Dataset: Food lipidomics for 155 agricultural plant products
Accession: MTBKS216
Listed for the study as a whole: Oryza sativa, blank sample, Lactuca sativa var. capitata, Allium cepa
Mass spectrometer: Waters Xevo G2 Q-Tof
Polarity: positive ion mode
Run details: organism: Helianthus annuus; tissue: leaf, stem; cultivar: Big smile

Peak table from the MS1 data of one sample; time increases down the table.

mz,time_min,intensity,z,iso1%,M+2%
873.752,6.12,8.0e2,-,-,-
892.515,6.12,5.0e2,-,-,-
1054.756,6.12,5.0e2,-,-,-
886.546,6.12,3.8e2,-,-,-
871.279,6.15,1.0e3,-,-,-
710.471,6.15,8.6e2,-,-,-
688.486,6.15,8.6e2,-,-,-
715.513,6.15,8.0e2,-,-,-
689.493,6.15,6.3e2,-,-,-
575.514,6.15,5.6e2,-,-,-
402.301,6.18,9.8e2,-,-,-
844.593,6.18,7.4e2,-,-,-
824.678,6.18,7.2e2,-,-,-
764.642,6.18,5.7e2,-,-,-
692.528,6.18,5.1e2,-,-,-
815.677,6.18,5.0e2,1,36,-
874.734,6.18,4.0e2,-,-,-
885.710,6.21,8.5e2,-,-,-
188.957,6.21,7.2e2,-,-,-
829.668,6.21,5.8e2,-,-,-
814.644,6.21,4.8e2,-,-,-
695.467,6.21,4.0e2,-,-,-
715.485,6.21,3.8e2,-,-,-
883.695,6.23,1.5e3,-,-,-
780.563,6.23,1.3e3,1,55,-
894.562,6.23,1.2e3,-,-,-
738.698,6.23,6.3e2,-,-,-
882.709,6.25,1.1e3,-,-,-
716.522,6.25,1.0e3,1,35,-
783.587,6.25,5.1e2,-,-,-
537.526,6.25,4.3e2,-,-,-
897.694,6.25,3.6e2,-,-,-
895.533,6.28,8.6e2,-,-,-
1074.816,6.28,8.3e2,1,65,-
894.581,6.28,7.6e2,-,-,-
621.571,6.28,5.1e2,-,-,-
718.540,6.28,4.5e2,-,-,-
688.493,6.30,1.0e3,-,-,-
695.450,6.30,9.7e2,-,-,-
713.661,6.30,7.3e2,-,-,-
573.488,6.30,4.5e2,-,-,-
190.959,6.32,8.4e2,-,-,-
682.665,6.32,7.7e2,-,-,-
785.622,6.32,6.8e2,-,-,-
907.520,6.32,6.4e2,1,70,-
883.647,6.32,5.2e2,-,-,-
787.602,6.34,3.4e2,-,-,-
884.746,6.36,1.6e3,-,-,-
882.695,6.36,1.4e3,-,-,-
551.417,6.36,6.3e2,-,-,-
887.508,6.36,4.9e2,-,-,-
565.589,6.37,1.3e3,-,-,-
1460.970,6.37,1.2e3,1,69,41
737.484,6.37,8.6e2,-,-,-
695.463,6.37,4.5e2,-,-,-
757.534,6.37,4.0e2,-,-,-
565.595,6.39,1.3e3,-,-,-
798.644,6.39,1.2e3,-,-,-
759.583,6.39,9.1e2,-,-,-
713.492,6.39,6.4e2,-,-,-
1057.813,6.39,5.9e2,-,-,-
563.538,6.39,5.1e2,-,-,-
840.663,6.39,4.3e2,-,-,-
171.148,6.39,3.9e2,-,-,-
786.562,6.39,3.5e2,-,-,-
535.428,6.41,1.1e3,-,-,-
536.433,6.41,8.5e2,-,-,-
689.508,6.41,4.4e2,-,-,-
791.470,6.41,4.3e2,-,-,-
725.699,6.41,4.2e2,-,-,-
869.652,6.41,3.6e2,-,-,-
1056.788,6.43,9.8e2,-,-,-
784.535,6.43,3.7e2,-,-,-
118.089,6.43,3.2e2,-,-,-
1045.722,6.45,7.4e2,-,-,-
551.427,6.45,5.0e2,-,-,-
874.649,6.45,4.7e2,-,-,-
622.615,6.45,3.6e2,-,-,-
846.719,6.47,1.6e3,1,39,-
759.560,6.47,8.7e2,-,-,-
688.482,6.47,7.8e2,-,-,-
756.553,6.48,1.6e3,-,-,-
646.592,6.48,1.3e3,1,62,-
882.680,6.48,6.5e2,-,-,-
692.516,6.48,5.8e2,-,-,-
581.432,6.48,5.2e2,-,-,-
760.576,6.48,4.9e2,-,-,-
429.382,6.48,4.8e2,-,-,-
1055.763,6.48,4.1e2,-,-,-
784.582,6.50,6.4e2,-,-,-
857.681,6.51,1.6e3,-,-,-
894.544,6.51,1.2e3,-,-,-
896.706,6.51,1.1e3,1,46,-
750.634,6.51,5.9e2,-,-,-
706.621,6.51,5.0e2,-,-,-
717.520,6.51,4.7e2,-,-,-
830.705,6.52,1.3e3,-,-,-
749.615,6.52,1.2e3,-,-,-
747.616,6.52,1.2e3,-,-,-
545.534,6.52,8.9e2,1,30,-
859.701,6.52,8.5e2,-,-,-
873.688,6.52,6.4e2,-,-,-
772.265,6.52,5.8e2,-,-,-
697.468,6.52,5.1e2,-,-,-
570.447,6.52,4.8e2,-,-,-
886.669,6.52,4.0e2,-,-,-
1443.935,6.52,3.6e2,1,98,-
716.500,6.54,9.3e2,-,-,-
149.024,6.54,6.6e2,-,-,-
784.660,6.54,5.3e2,-,-,-
895.532,6.54,4.7e2,-,-,-
535.421,6.54,4.1e2,-,-,-
766.626,6.54,3.8e2,-,-,-
736.683,6.54,3.8e2,-,-,-
714.514,6.55,1.4e3,-,-,-
778.537,6.55,7.0e2,-,-,-
585.460,6.55,4.3e2,-,-,-
129.101,6.55,3.7e2,-,-,-
780.616,6.55,3.6e2,-,-,-
695.468,6.56,5.5e2,-,-,-
699.585,6.56,5.3e2,-,-,-
1440.028,6.56,3.6e2,-,-,-
607.590,6.57,1.2e3,-,-,-
896.720,6.57,9.8e2,-,-,-
620.565,6.57,9.1e2,-,-,-
635.579,6.57,4.6e2,-,-,-
1468.922,6.57,4.0e2,-,-,-
680.627,6.57,3.8e2,-,-,-
570.503,6.57,3.7e2,-,-,-
147.932,6.59,1.2e3,-,-,-
592.553,6.59,8.4e2,-,-,-
688.500,6.59,6.0e2,-,-,-
575.478,6.59,4.2e2,-,-,-
1033.797,6.59,4.0e2,-,-,-
757.570,6.59,3.8e2,-,-,-
241.204,6.59,3.8e2,-,-,-
569.491,6.60,1.4e3,-,-,-
696.684,6.60,8.8e2,1,45,-
586.581,6.60,6.9e2,-,-,-
783.667,6.60,6.3e2,-,-,-
1076.851,6.60,5.0e2,1,64,-
621.577,6.60,4.9e2,-,-,-
747.604,6.60,4.9e2,-,-,-
1038.824,6.60,4.8e2,-,-,-
783.644,6.61,1.0e3,-,-,-
1460.949,6.61,8.3e2,-,-,-
874.730,6.61,4.8e2,-,-,-
842.628,6.61,5.8e2,-,-,-
413.798,6.61,4.3e2,-,-,-
883.546,6.61,3.5e2,-,-,-
870.586,6.62,6.0e2,-,-,-
581.469,6.62,4.5e2,1,43,-
781.561,6.62,3.7e2,-,-,-
778.560,6.62,3.5e2,-,-,-
842.674,6.63,5.9e2,-,-,-
897.706,6.63,3.6e2,1,66,-
784.567,6.64,8.6e2,-,-,-
865.691,6.64,7.5e2,-,-,-
893.546,6.65,1.5e3,-,-,-
695.457,6.65,5.3e2,-,-,-
553.561,6.65,5.1e2,-,-,-
1372.891,6.65,4.4e2,-,-,-
1447.960,6.65,3.5e2,-,-,-
886.726,6.65,1.2e3,-,-,-
866.682,6.65,6.7e2,-,-,-
757.554,6.65,6.2e2,-,-,-
888.744,6.65,6.1e2,-,-,-
880.630,6.65,5.2e2,-,-,-
673.474,6.65,4.9e2,-,-,-
1025.787,6.65,3.9e2,-,-,-
698.498,6.65,3.8e2,-,-,-
1279.850,6.65,3.6e2,-,-,-
892.534,6.66,9.7e2,-,-,-
397.382,6.66,6.6e2,-,-,-
149.026,6.66,5.8e2,-,-,-
740.702,6.66,5.2e2,-,-,-
881.626,6.66,4.7e2,-,-,-
698.652,6.66,3.5e2,-,-,-
551.429,6.66,3.5e2,-,-,-
125.105,6.66,3.4e2,-,-,-
555.438,6.66,3.4e2,-,-,-
759.563,6.66,9.6e2,-,-,-
170.131,6.66,8.6e2,-,-,-
1461.983,6.66,8.4e2,-,-,-
688.482,6.66,6.8e2,-,-,-
713.508,6.66,6.2e2,-,-,-
888.776,6.66,5.9e2,1,88,-
870.609,6.66,4.5e2,-,-,-
869.682,6.66,4.0e2,-,-,-
1466.013,6.66,3.7e2,-,-,-
391.284,6.67,1.4e3,-,-,-
716.501,6.67,4.1e2,-,-,-
891.548,6.67,3.8e2,-,-,-
930.766,6.67,3.4e2,-,-,-
1027.823,6.67,1.1e3,1,49,-
887.753,6.67,9.1e2,-,-,-
760.578,6.67,6.8e2,-,-,-
857.689,6.67,6.1e2,1,61,-
628.561,6.67,5.8e2,-,-,-
929.795,6.67,3.7e2,-,-,-
711.471,6.67,3.2e2,-,-,-
873.722,6.67,1.2e3,1,52,-
1445.947,6.67,8.6e2,1,60,-
605.553,6.67,4.7e2,-,-,-
740.663,6.67,3.5e2,-,-,-
781.548,6.67,3.4e2,-,-,-
778.539,6.68,9.4e2,-,-,-
781.569,6.68,5.0e2,-,-,-
1467.951,6.68,4.8e2,-,-,-
552.433,6.68,1.2e3,-,-,-
713.492,6.68,6.0e2,-,-,-
118.086,6.68,4.2e2,-,-,-
171.145,6.68,3.8e2,-,-,-
828.642,6.68,3.8e2,-,-,-
425.384,6.68,3.5e2,-,-,-
1465.984,6.69,6.5e2,-,-,-
699.654,6.69,5.9e2,-,-,-
535.513,6.69,5.0e2,-,-,-
689.507,6.69,4.3e2,-,-,-
593.471,6.69,4.2e2,-,-,-
899.740,6.69,4.1e2,-,-,-
930.616,6.69,3.2e2,-,-,-
873.709,6.69,1.1e3,-,-,-
928.779,6.69,7.7e2,-,-,-
698.652,6.69,6.5e2,-,-,-
929.627,6.69,4.2e2,-,-,-
779.541,6.69,4.1e2,-,-,-
891.532,6.69,4.0e2,-,-,-
505.502,6.69,3.8e2,-,-,-
886.745,6.70,1.4e3,-,-,-
691.512,6.70,1.1e3,-,-,-
622.610,6.70,4.7e2,-,-,-
717.519,6.70,4.2e2,-,-,-
1280.851,6.70,3.6e2,-,-,-
750.647,6.70,3.6e2,-,-,-
696.472,6.70,3.4e2,-,-,-
1445.974,6.70,8.3e2,-,-,-
622.621,6.70,7.8e2,-,-,-
757.564,6.70,4.7e2,-,-,-
898.724,6.71,6.4e2,-,-,-
928.767,6.71,5.8e2,-,-,-
111.088,6.71,4.5e2,-,-,-
756.551,6.71,1.1e3,-,-,-
188.959,6.71,9.3e2,-,-,-
147.935,6.71,7.7e2,-,-,-
548.512,6.71,5.2e2,-,-,-
392.292,6.71,4.8e2,-,-,-
846.700,6.71,3.8e2,-,-,-
170.129,6.71,1.2e3,-,-,-
784.593,6.71,8.1e2,-,-,-
535.506,6.71,6.5e2,-,-,-
783.574,6.71,4.5e2,-,-,-
279.157,6.71,3.9e2,-,-,-
1467.929,6.71,3.6e2,-,-,-
712.488,6.72,1.5e3,1,25,-
892.530,6.72,5.5e2,-,-,-
887.765,6.72,4.8e2,-,-,-
842.680,6.72,4.7e2,-,-,-
1028.857,6.72,3.9e2,-,-,-
766.630,6.72,3.7e2,-,-,-
763.690,6.72,3.4e2,-,-,-
190.958,6.72,1.0e3,-,-,-
868.680,6.72,6.0e2,-,-,-
908.526,6.72,5.3e2,1,56,-
896.708,6.72,5.3e2,-,-,-
129.103,6.72,4.0e2,-,-,-
688.509,6.73,1.3e3,-,-,-
167.036,6.73,4.1e2,-,-,-
850.613,6.73,1.5e3,1,54,-
761.693,6.73,7.5e2,1,72,-
1279.857,6.73,7.2e2,-,-,-
688.483,6.73,7.0e2,-,-,-
786.610,6.73,4.4e2,-,-,-
1026.795,6.74,5.6e2,-,-,-
1467.909,6.74,4.3e2,-,-,-
1445.993,6.74,3.7e2,-,-,-
391.281,6.74,1.3e3,-,-,-
886.719,6.74,8.2e2,-,-,-
722.654,6.74,8.0e2,-,-,-
748.677,6.74,3.8e2,-,-,-
1467.988,6.75,7.3e2,-,-,-
869.686,6.75,3.8e2,-,-,-
670.647,6.75,3.4e2,-,-,-
886.749,6.75,9.0e2,-,-,-
715.494,6.75,5.8e2,-,-,-
623.607,6.75,4.5e2,-,-,-
893.504,6.75,4.2e2,-,-,-
711.482,6.75,4.1e2,-,-,-
857.687,6.75,3.6e2,-,-,-
757.571,6.75,3.4e2,-,-,-
188.958,6.75,7.9e2,-,-,-
1461.959,6.75,6.6e2,-,-,-
575.506,6.75,5.4e2,-,-,-
1024.794,6.75,4.0e2,-,-,-
844.614,6.75,3.8e2,-,-,-
874.576,6.75,3.7e2,-,-,-
1466.008,6.76,6.8e2,1,73,-
783.566,6.76,5.2e2,-,-,-
597.496,6.76,5.0e2,-,-,-
703.629,6.76,4.6e2,-,-,-
183.149,6.76,3.4e2,-,-,-
756.533,6.76,6.2e2,-,-,-
111.092,6.76,4.6e2,-,-,-
747.610,6.76,4.5e2,-,-,-
858.608,6.76,3.4e2,-,-,-
850.623,6.77,8.6e2,-,-,-
580.461,6.77,7.6e2,-,-,-
670.638,6.77,5.4e2,-,-,-
781.566,6.77,4.6e2,-,-,-
892.541,6.77,4.6e2,-,-,-
868.683,6.77,3.8e2,-,-,-
1027.809,6.77,3.6e2,-,-,-
929.724,6.77,3.9e2,-,-,-
576.515,6.77,3.4e2,-,-,-
536.434,6.78,7.8e2,1,30,-
873.732,6.78,7.8e2,-,-,-
716.518,6.78,7.1e2,-,-,-
710.475,6.78,5.9e2,-,-,-
279.162,6.78,5.5e2,-,-,-
907.522,6.78,4.9e2,-,-,-
241.206,6.78,4.6e2,-,-,-
1448.987,6.78,3.9e2,-,-,-
568.425,6.78,3.8e2,-,-,-
929.749,6.78,3.7e2,-,-,-
898.722,6.78,1.5e3,-,-,-
885.718,6.78,9.2e2,-,-,-
1058.795,6.78,7.4e2,-,-,-
856.668,6.78,5.8e2,-,-,-
759.581,6.79,8.0e2,-,-,-
554.440,6.79,7.4e2,-,-,-
129.102,6.79,4.4e2,-,-,-
856.522,6.79,3.5e2,-,-,-
715.509,6.79,7.5e2,-,-,-
575.491,6.79,5.1e2,-,-,-
139.121,6.79,3.9e2,-,-,-
750.696,6.79,3.4e2,-,-,-
756.555,6.79,1.1e3,-,-,-
873.640,6.79,9.5e2,-,-,-
1445.956,6.79,7.9e2,-,-,-
873.717,6.79,6.5e2,-,-,-
558.527,6.79,3.5e2,-,-,-
896.708,6.79,3.5e2,-,-,-
1447.961,6.80,8.8e2,-,-,-
595.474,6.80,5.0e2,-,-,-
930.755,6.80,4.0e2,-,-,-
894.556,6.80,1.1e3,-,-,-
1057.790,6.80,7.7e2,-,-,-
900.732,6.80,6.6e2,-,-,-
786.586,6.80,5.6e2,-,-,-
581.473,6.80,4.7e2,-,-,-
149.931,6.81,1.3e3,-,-,-
778.534,6.81,7.0e2,-,-,-
1466.997,6.81,6.7e2,-,-,-
766.659,6.81,6.4e2,-,-,-
1460.952,6.81,6.2e2,-,-,-
695.462,6.81,6.2e2,-,-,-
894.513,6.81,5.3e2,-,-,-
429.372,6.81,4.7e2,-,-,-
909.503,6.81,4.4e2,-,-,-
536.444,6.81,7.8e2,-,-,-
169.133,6.81,4.7e2,-,-,-
855.517,6.82,8.3e2,1,42,-
856.685,6.82,5.8e2,-,-,-
783.578,6.82,5.8e2,-,-,-
886.758,6.82,8.2e2,-,-,-
1058.808,6.82,7.0e2,-,-,-
1461.982,6.82,5.4e2,-,-,-
907.516,6.82,4.9e2,-,-,-
1439.992,6.82,4.2e2,-,-,-
1470.962,6.82,4.1e2,-,-,-
689.507,6.82,3.4e2,-,-,-
717.540,6.82,3.3e2,-,-,-
908.538,6.82,3.3e2,-,-,-
712.485,6.83,1.3e3,-,-,-
857.529,6.83,8.6e2,-,-,-
700.650,6.83,6.8e2,-,-,-
1008.809,6.83,6.5e2,-,-,-
575.510,6.83,5.5e2,-,-,-
1446.933,6.83,5.2e2,-,-,-
740.714,6.83,4.4e2,-,-,-
689.491,6.83,3.5e2,-,-,-
562.527,6.83,1.3e3,1,20,-
149.024,6.83,8.6e2,-,-,-
784.574,6.83,6.2e2,-,-,-
757.563,6.83,5.8e2,-,-,-
595.496,6.83,5.3e2,-,-,-
1438.968,6.83,3.9e2,-,-,-
894.545,6.84,1.1e3,-,-,-
645.576,6.84,3.6e2,-,-,-
780.557,6.84,8.9e2,-,-,-
1447.980,6.84,8.1e2,-,-,-
1054.823,6.84,7.8e2,-,-,-
593.617,6.84,5.6e2,-,-,-
599.499,6.84,5.0e2,-,-,-
169.135,6.84,4.9e2,-,-,-
1058.796,6.84,4.1e2,-,-,-
787.600,6.84,4.0e2,-,-,-
858.519,6.84,3.6e2,-,-,-
598.497,6.84,3.5e2,-,-,-
1461.997,6.84,3.3e2,-,-,-
